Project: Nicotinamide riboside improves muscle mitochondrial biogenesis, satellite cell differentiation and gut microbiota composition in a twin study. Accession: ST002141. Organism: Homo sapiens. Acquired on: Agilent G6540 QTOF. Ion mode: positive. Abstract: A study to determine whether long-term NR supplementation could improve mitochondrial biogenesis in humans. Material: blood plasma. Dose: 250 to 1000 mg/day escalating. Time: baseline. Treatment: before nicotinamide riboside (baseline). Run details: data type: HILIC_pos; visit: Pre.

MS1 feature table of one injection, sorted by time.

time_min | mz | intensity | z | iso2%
5.92 | 140.043 | 1.0e3 | - | -
5.92 | 229.198 | 4.4e2 | - | -
5.92 | 89.060 | 4.2e2 | - | -
5.92 | 513.420 | 4.0e2 | - | -
5.93 | 147.113 | 1.3e3 | - | -
5.93 | 339.038 | 5.2e2 | - | -
5.93 | 142.097 | 5.0e2 | - | -
5.94 | 148.096 | 1.1e3 | - | -
5.95 | 284.295 | 1.5e3 | - | -
5.95 | 392.289 | 7.7e2 | - | -
5.95 | 181.134 | 6.1e2 | - | -
5.95 | 116.070 | 4.8e2 | - | -
5.95 | 281.196 | 4.1e2 | - | -
5.95 | 351.325 | 4.1e2 | - | -
5.95 | 162.077 | 3.9e2 | - | -
5.96 | 276.196 | 7.8e2 | - | -
5.96 | 114.055 | 6.6e2 | - | -
5.97 | 105.953 | 1.4e3 | - | -
5.97 | 150.113 | 8.9e2 | - | -
5.97 | 79.989 | 6.5e2 | - | -
5.97 | 708.505 | 5.0e2 | 1 | -
5.97 | 112.038 | 3.9e2 | - | -
5.98 | 424.363 | 1.6e3 | 1 | -
5.98 | 198.159 | 9.4e2 | - | -
5.98 | 395.356 | 7.7e2 | - | -
5.98 | 312.327 | 5.4e2 | - | -
5.98 | 170.126 | 4.6e2 | - | -
5.98 | 203.063 | 4.5e2 | - | -
5.99 | 171.076 | 1.2e3 | - | -
5.99 | 394.167 | 9.8e2 | - | -
5.99 | 483.403 | 7.6e2 | - | -
5.99 | 428.337 | 7.5e2 | - | -
5.99 | 237.168 | 7.3e2 | - | -
5.99 | 416.148 | 5.9e2 | - | -
5.99 | 199.145 | 4.6e2 | - | -
6.00 | 164.029 | 2.1e3 | - | -
6.00 | 222.113 | 9.7e2 | - | -
6.00 | 782.512 | 5.6e2 | - | -
6.01 | 173.092 | 1.2e3 | - | -
6.01 | 149.024 | 5.3e2 | - | -
6.01 | 378.322 | 4.2e2 | - | -
6.01 | 361.018 | 4.1e2 | - | -
6.01 | 312.361 | 3.9e2 | - | -
6.02 | 155.117 | 4.5e2 | - | -
6.03 | 197.090 | 1.9e3 | - | -
6.03 | 176.107 | 1.4e3 | - | -
6.03 | 436.343 | 7.4e2 | - | -
6.03 | 322.287 | 5.0e2 | - | -
6.03 | 541.448 | 4.4e2 | - | -
6.03 | 219.072 | 4.3e2 | - | -
6.03 | 333.299 | 4.3e2 | - | -
6.03 | 212.174 | 4.3e2 | - | -
6.03 | 453.397 | 4.3e2 | - | -
6.04 | 663.454 | 1.1e3 | - | -
6.04 | 109.076 | 7.6e2 | - | -
6.05 | 614.483 | 1.1e3 | 1 | -
6.05 | 382.380 | 1.0e3 | - | -
6.05 | 223.988 | 4.9e2 | - | -
6.05 | 166.086 | 4.1e2 | - | -
6.06 | 184.072 | 8.6e2 | - | -
6.06 | 155.081 | 6.9e2 | - | -
6.06 | 195.185 | 6.5e2 | - | -
6.06 | 237.233 | 6.4e2 | - | -
6.06 | 358.093 | 5.1e2 | - | -
6.06 | 139.050 | 4.9e2 | - | -
6.06 | 279.160 | 4.9e2 | - | -
6.06 | 266.225 | 3.8e2 | - | -
6.07 | 350.326 | 1.2e3 | - | -
6.07 | 317.056 | 8.8e2 | - | -
6.07 | 311.313 | 6.0e2 | - | -
6.07 | 216.968 | 5.8e2 | - | -
6.07 | 209.137 | 4.4e2 | - | -
6.08 | 384.351 | 5.4e2 | - | -
6.08 | 242.222 | 4.7e2 | - | -
6.08 | 665.460 | 4.7e2 | - | -
6.08 | 111.054 | 4.4e2 | - | -
6.08 | 225.128 | 4.1e2 | - | -
6.09 | 600.468 | 6.6e2 | - | -
6.10 | 382.379 | 1.3e3 | - | -
6.10 | 439.382 | 1.0e3 | - | -
6.10 | 203.111 | 9.0e2 | - | -
6.10 | 363.308 | 4.8e2 | - | -
6.10 | 187.057 | 4.6e2 | - | -
6.10 | 89.060 | 4.4e2 | - | -
6.10 | 229.196 | 4.2e2 | - | -
6.10 | 105.042 | 4.0e2 | - | -
6.11 | 64.016 | 1.8e3 | - | -
6.11 | 279.686 | 6.2e2 | - | -
6.11 | 413.266 | 6.0e2 | - | -
6.11 | 237.168 | 4.7e2 | - | -
6.11 | 513.418 | 4.4e2 | - | -
6.11 | 250.179 | 4.2e2 | - | -
6.12 | 435.322 | 1.1e3 | - | -
6.12 | 210.160 | 6.4e2 | - | -
6.12 | 133.077 | 5.0e2 | - | -
6.12 | 185.129 | 4.3e2 | - | -
6.12 | 161.092 | 4.3e2 | - | -
6.13 | 367.150 | 2.1e3 | - | -
6.13 | 162.113 | 7.9e2 | - | -
6.13 | 181.169 | 4.6e2 | - | -
6.14 | 383.400 | 8.9e2 | - | -
6.14 | 251.184 | 5.3e2 | - | -
6.14 | 409.373 | 4.8e2 | - | -
6.14 | 167.012 | 4.8e2 | - | -
6.15 | 658.510 | 6.3e2 | - | -
6.15 | 436.337 | 5.3e2 | - | -
6.15 | 141.066 | 5.3e2 | - | -
6.15 | 378.326 | 4.7e2 | - | -
6.16 | 227.173 | 9.6e2 | - | -
6.16 | 272.234 | 5.6e2 | - | -
6.16 | 173.078 | 4.7e2 | - | -
6.16 | 309.225 | 4.2e2 | - | -
6.17 | 152.038 | 1.2e3 | - | -
6.17 | 380.337 | 1.1e3 | - | -
6.17 | 707.492 | 5.8e2 | - | -
6.17 | 708.502 | 5.6e2 | - | -
6.17 | 182.984 | 4.2e2 | - | -
6.18 | 571.461 | 6.6e2 | - | -
6.18 | 157.133 | 4.3e2 | - | -
6.18 | 134.966 | 4.2e2 | - | -
6.19 | 469.391 | 4.8e2 | - | -
6.19 | 243.207 | 4.5e2 | - | -
6.19 | 333.299 | 4.4e2 | - | -
6.20 | 311.313 | 6.8e2 | - | -
6.21 | 229.197 | 5.8e2 | - | -
6.21 | 453.397 | 4.4e2 | - | -
6.22 | 308.294 | 1.1e3 | - | -
6.22 | 158.964 | 5.6e2 | - | -
6.22 | 203.063 | 5.2e2 | - | -
6.22 | 385.352 | 4.1e2 | - | -
6.23 | 132.102 | 1.3e3 | - | -
6.23 | 152.117 | 5.3e2 | - | -
6.23 | 256.178 | 4.5e2 | - | -
6.23 | 363.306 | 4.5e2 | - | -
6.23 | 272.231 | 4.3e2 | - | -
6.24 | 198.128 | 2.1e3 | - | -
6.24 | 111.057 | 5.0e2 | - | -
6.24 | 312.363 | 4.0e2 | - | -
6.25 | 223.989 | 1.0e3 | - | -
6.25 | 282.281 | 5.2e2 | - | -
6.25 | 155.117 | 4.3e2 | - | -
6.25 | 428.385 | 4.1e2 | - | -
6.26 | 162.076 | 8.7e2 | - | -
6.26 | 664.456 | 7.6e2 | - | -
6.27 | 225.131 | 7.2e2 | - | -
6.27 | 209.135 | 4.9e2 | - | -
6.27 | 615.486 | 4.4e2 | - | -
6.27 | 378.322 | 4.4e2 | - | -
6.27 | 182.961 | 4.0e2 | - | -
6.28 | 600.468 | 6.0e2 | - | -
6.28 | 208.135 | 5.7e2 | - | -
6.28 | 428.339 | 5.1e2 | - | -
6.28 | 644.494 | 4.5e2 | - | -
6.28 | 210.163 | 4.1e2 | - | -
6.29 | 628.499 | 4.4e2 | - | -
6.30 | 337.109 | 1.1e3 | - | -
6.30 | 809.522 | 9.9e2 | 1 | -
6.30 | 243.286 | 7.0e2 | - | -
6.30 | 494.014 | 5.8e2 | - | -
6.30 | 381.080 | 4.8e2 | - | -
6.30 | 102.055 | 4.6e2 | - | -
6.30 | 527.141 | 4.6e2 | - | -
6.31 | 342.063 | 2.2e3 | - | -
6.31 | 477.162 | 2.2e3 | 1 | -
6.31 | 492.125 | 2.0e3 | 1 | -
6.31 | 347.065 | 2.0e3 | - | -
6.31 | 488.133 | 1.8e3 | - | -
6.31 | 159.149 | 1.6e3 | - | -
6.31 | 152.032 | 1.4e3 | - | -
6.31 | 151.048 | 1.4e3 | - | -
6.31 | 540.236 | 1.1e3 | - | -
6.31 | 510.113 | 1.0e3 | - | -
6.31 | 187.032 | 7.7e2 | - | -
6.31 | 489.130 | 7.1e2 | - | -
6.31 | 129.066 | 6.7e2 | - | -
6.31 | 495.135 | 5.3e2 | - | -
6.31 | 682.156 | 4.5e2 | - | -
6.32 | 184.145 | 2.0e3 | - | -
6.32 | 346.058 | 1.2e3 | - | -
6.32 | 369.047 | 1.2e3 | - | -
6.32 | 514.107 | 1.2e3 | - | -
6.32 | 175.083 | 1.1e3 | - | -
6.32 | 499.142 | 1.0e3 | - | -
6.32 | 609.194 | 7.2e2 | - | -
6.32 | 371.047 | 5.6e2 | - | -
6.32 | 432.121 | 5.1e2 | - | -
6.32 | 631.175 | 4.2e2 | - | -
6.33 | 359.092 | 1.1e3 | - | -
6.33 | 416.146 | 4.7e2 | - | -
6.34 | 129.102 | 8.5e2 | - | -
6.34 | 557.443 | 5.1e2 | - | -
6.34 | 171.150 | 4.1e2 | - | -
6.35 | 243.290 | 4.1e2 | - | -
6.36 | 196.143 | 5.2e2 | - | -
6.37 | 104.070 | 1.6e3 | - | -
6.37 | 227.172 | 7.4e2 | - | -
6.37 | 272.234 | 5.7e2 | - | -
6.37 | 150.014 | 5.6e2 | - | -
6.37 | 157.133 | 4.6e2 | - | -
6.37 | 243.287 | 4.6e2 | - | -
6.37 | 161.092 | 4.5e2 | - | -
6.37 | 138.056 | 4.2e2 | - | -
6.38 | 310.311 | 2.0e3 | - | -
6.38 | 540.447 | 1.1e3 | - | -
6.38 | 90.935 | 4.5e2 | - | -
6.38 | 702.538 | 4.3e2 | - | -
6.38 | 672.526 | 3.8e2 | - | -
6.40 | 195.184 | 5.6e2 | - | -
6.40 | 147.983 | 3.9e2 | - | -
6.41 | 493.085 | 7.6e2 | - | -
6.41 | 565.566 | 7.6e2 | - | -
6.41 | 409.370 | 6.3e2 | - | -
6.41 | 162.075 | 5.9e2 | - | -
6.41 | 497.427 | 4.3e2 | - | -
6.42 | 736.991 | 1.2e3 | - | -
6.42 | 139.123 | 9.9e2 | - | -
6.42 | 336.316 | 7.7e2 | - | -
6.42 | 500.043 | 6.6e2 | - | -
6.43 | 1404.012 | 6.5e2 | - | -
6.43 | 116.034 | 6.0e2 | - | -
6.43 | 225.128 | 5.5e2 | - | -
6.43 | 1063.022 | 4.1e2 | - | -
6.44 | 1436.956 | 1.7e3 | 1 | 100
6.44 | 1405.014 | 1.1e3 | 1 | 102
6.44 | 1222.017 | 6.4e2 | - | -
6.44 | 823.069 | 6.1e2 | - | -
6.44 | 1422.992 | 5.6e2 | - | -
6.44 | 1237.984 | 4.5e2 | 2 | -
6.45 | 1036.028 | 2.1e3 | - | -
6.45 | 1383.034 | 1.9e3 | 1 | 98
6.45 | 150.076 | 1.4e3 | - | -
6.45 | 1059.007 | 1.4e3 | - | -
6.45 | 1092.954 | 1.0e3 | 1 | -
6.45 | 244.192 | 1.0e3 | - | -
6.45 | 114.055 | 9.2e2 | - | -
6.45 | 1381.033 | 5.3e2 | - | -
6.45 | 189.088 | 4.7e2 | - | -
6.45 | 146.081 | 4.7e2 | - | -
6.45 | 639.105 | 4.3e2 | - | -
6.45 | 1248.984 | 3.9e2 | - | -
6.46 | 132.066 | 1.6e3 | - | -
6.46 | 1382.033 | 8.6e2 | - | -
6.46 | 1035.026 | 8.3e2 | - | -
6.46 | 303.026 | 7.2e2 | - | -
6.46 | 1434.961 | 6.8e2 | 1 | -
6.46 | 1090.946 | 5.7e2 | - | -
6.46 | 235.092 | 4.8e2 | - | -
6.46 | 1421.487 | 4.6e2 | 1 | -
6.46 | 1459.941 | 4.5e2 | 1 | -
6.46 | 1064.989 | 4.0e2 | - | -
6.46 | 1048.517 | 4.0e2 | 2 | -
6.47 | 690.024 | 1.4e3 | - | -
6.47 | 344.015 | 1.1e3 | - | -
6.47 | 703.516 | 5.6e2 | - | -
6.47 | 312.326 | 4.9e2 | - | -
6.47 | 453.400 | 4.8e2 | - | -
6.47 | 152.119 | 4.8e2 | - | -
6.47 | 316.321 | 4.8e2 | - | -
6.47 | 331.055 | 4.7e2 | - | -
6.47 | 251.185 | 4.4e2 | - | -
6.47 | 282.279 | 4.4e2 | - | -
6.47 | 153.113 | 4.3e2 | - | -
6.47 | 717.007 | 3.9e2 | - | -
6.48 | 345.021 | 2.1e3 | - | -
6.48 | 1091.949 | 1.1e3 | - | -
6.48 | 145.984 | 5.1e2 | - | -
6.48 | 1076.981 | 4.5e2 | - | -
6.48 | 1409.006 | 4.3e2 | 1 | 82
6.48 | 729.974 | 4.3e2 | - | -
6.48 | 689.019 | 4.3e2 | - | -
6.48 | 137.070 | 4.2e2 | - | -
6.48 | 229.199 | 4.0e2 | - | -
6.48 | 152.117 | 3.8e2 | - | -
6.49 | 302.020 | 9.2e2 | - | -
6.49 | 232.015 | 8.2e2 | - | -
6.49 | 876.017 | 6.8e2 | 2 | -
6.49 | 234.012 | 6.0e2 | - | -
6.49 | 223.987 | 5.0e2 | - | -
6.49 | 363.310 | 4.7e2 | - | -
6.49 | 516.102 | 4.6e2 | - | -
6.49 | 891.991 | 4.3e2 | - | -
6.49 | 468.089 | 4.0e2 | - | -
6.49 | 789.988 | 3.9e2 | - | -
6.50 | 273.041 | 9.9e2 | - | -
6.50 | 786.955 | 8.4e2 | - | -
6.50 | 1058.012 | 7.7e2 | - | -
6.50 | 382.993 | 7.1e2 | - | -
6.50 | 237.230 | 5.3e2 | - | -
6.50 | 712.008 | 5.2e2 | - | -
6.50 | 541.450 | 4.3e2 | - | -
6.51 | 364.341 | 1.1e3 | - | -
6.51 | 713.001 | 9.2e2 | - | -
6.51 | 1062.018 | 9.0e2 | - | -
6.51 | 381.984 | 7.3e2 | - | -
6.51 | 730.977 | 4.9e2 | - | -
6.51 | 1426.993 | 4.6e2 | - | -
6.51 | 658.504 | 4.2e2 | - | -
6.51 | 367.003 | 3.9e2 | - | -
6.51 | 467.085 | 3.8e2 | - | -
6.52 | 487.948 | 1.4e3 | 1 | -
6.52 | 787.948 | 8.2e2 | - | -
6.52 | 349.018 | 4.9e2 | - | -
6.53 | 1081.990 | 8.4e2 | - | -
6.53 | 239.150 | 6.2e2 | - | -
6.53 | 469.391 | 5.1e2 | - | -
6.53 | 203.061 | 5.0e2 | - | -
6.53 | 757.963 | 4.2e2 | - | -
6.54 | 125.071 | 5.0e2 | - | -
6.54 | 165.111 | 4.2e2 | - | -
6.55 | 867.115 | 2.0e3 | - | -
6.55 | 544.096 | 2.0e3 | 1 | -
6.55 | 889.098 | 1.2e3 | 1 | 43
6.55 | 70.065 | 1.1e3 | - | -
6.55 | 543.085 | 1.0e3 | - | -
6.55 | 866.114 | 6.7e2 | - | -
6.55 | 333.299 | 5.5e2 | - | -
6.55 | 141.065 | 4.2e2 | - | -
6.55 | 158.092 | 4.2e2 | - | -
6.56 | 868.122 | 2.3e3 | 1 | -
6.56 | 219.096 | 9.0e2 | - | -
6.56 | 133.097 | 7.6e2 | - | -
6.56 | 565.068 | 6.5e2 | - | -
6.56 | 220.067 | 5.6e2 | - | -
6.56 | 520.118 | 5.2e2 | - | -
6.57 | 288.290 | 1.4e3 | - | -
6.57 | 115.086 | 1.0e3 | - | -
6.57 | 264.119 | 8.3e2 | - | -
6.57 | 571.457 | 5.8e2 | - | -
6.57 | 566.077 | 5.4e2 | - | -
6.57 | 210.158 | 4.5e2 | - | -
6.58 | 116.071 | 7.6e2 | - | -
6.58 | 436.338 | 6.8e2 | - | -
6.58 | 266.223 | 5.3e2 | - | -
6.58 | 383.983 | 3.9e2 | - | -
6.58 | 468.095 | 3.8e2 | - | -
6.59 | 367.991 | 1.9e3 | - | -
6.59 | 164.091 | 1.3e3 | - | -
6.59 | 199.130 | 7.2e2 | - | -
6.59 | 737.989 | 4.1e2 | - | -
6.60 | 227.174 | 6.5e2 | - | -
6.60 | 208.133 | 6.1e2 | - | -
6.60 | 468.088 | 5.4e2 | - | -
6.60 | 223.990 | 4.6e2 | - | -
6.60 | 365.105 | 4.3e2 | - | -
6.61 | 384.347 | 1.0e3 | - | -
6.61 | 735.984 | 8.9e2 | - | -
6.61 | 157.061 | 6.6e2 | - | -
6.61 | 251.184 | 5.8e2 | - | -
6.61 | 325.203 | 5.5e2 | - | -
6.62 | 389.973 | 6.3e2 | - | -
6.62 | 425.365 | 5.5e2 | - | -
6.62 | 229.198 | 5.4e2 | - | -
6.63 | 383.397 | 9.8e2 | - | -
6.63 | 390.980 | 9.3e2 | - | -
6.63 | 336.322 | 6.7e2 | - | -
6.63 | 538.537 | 5.3e2 | - | -
6.63 | 322.285 | 4.8e2 | - | -
6.63 | 644.496 | 3.9e2 | - | -
6.63 | 279.160 | 3.9e2 | - | -
6.63 | 1093.961 | 3.9e2 | - | -
6.64 | 435.321 | 5.4e2 | - | -
6.64 | 203.064 | 4.7e2 | - | -
6.64 | 786.954 | 4.6e2 | - | -
6.64 | 758.968 | 4.5e2 | - | -
6.64 | 289.292 | 4.2e2 | - | -
6.64 | 150.126 | 3.8e2 | - | -
6.65 | 104.071 | 1.4e3 | - | -
6.65 | 370.001 | 7.6e2 | - | -
6.65 | 145.985 | 6.4e2 | - | -
6.65 | 708.506 | 5.6e2 | - | -
6.65 | 730.978 | 4.2e2 | - | -
6.66 | 257.221 | 4.5e2 | - | -
6.66 | 1074.990 | 3.9e2 | - | -
6.67 | 421.999 | 6.2e2 | - | -
6.67 | 615.484 | 4.9e2 | - | -
6.67 | 428.385 | 4.8e2 | - | -
6.67 | 282.280 | 4.8e2 | - | -
6.67 | 351.329 | 4.2e2 | - | -
6.68 | 724.981 | 7.7e2 | 1 | 84
6.68 | 317.055 | 3.9e2 | - | -
6.69 | 222.113 | 9.1e2 | - | -
6.69 | 276.195 | 8.1e2 | - | -
6.69 | 226.160 | 7.1e2 | - | -
6.69 | 381.987 | 6.1e2 | - | -
6.69 | 675.677 | 4.7e2 | - | -
6.69 | 181.133 | 4.7e2 | - | -
6.69 | 165.112 | 4.1e2 | - | -
6.70 | 745.955 | 5.7e2 | - | -
6.70 | 571.456 | 4.2e2 | - | -
6.70 | 111.054 | 3.9e2 | - | -
6.70 | 199.181 | 3.9e2 | - | -
6.71 | 424.977 | 5.5e2 | - | -
6.71 | 157.133 | 5.3e2 | - | -
6.71 | 748.963 | 5.1e2 | 1 | 72
6.71 | 123.054 | 4.1e2 | - | -
6.71 | 256.173 | 3.9e2 | - | -
6.72 | 136.112 | 7.9e2 | - | -
6.72 | 398.977 | 6.8e2 | - | -
6.72 | 746.961 | 6.8e2 | - | -
6.72 | 565.570 | 5.8e2 | - | -
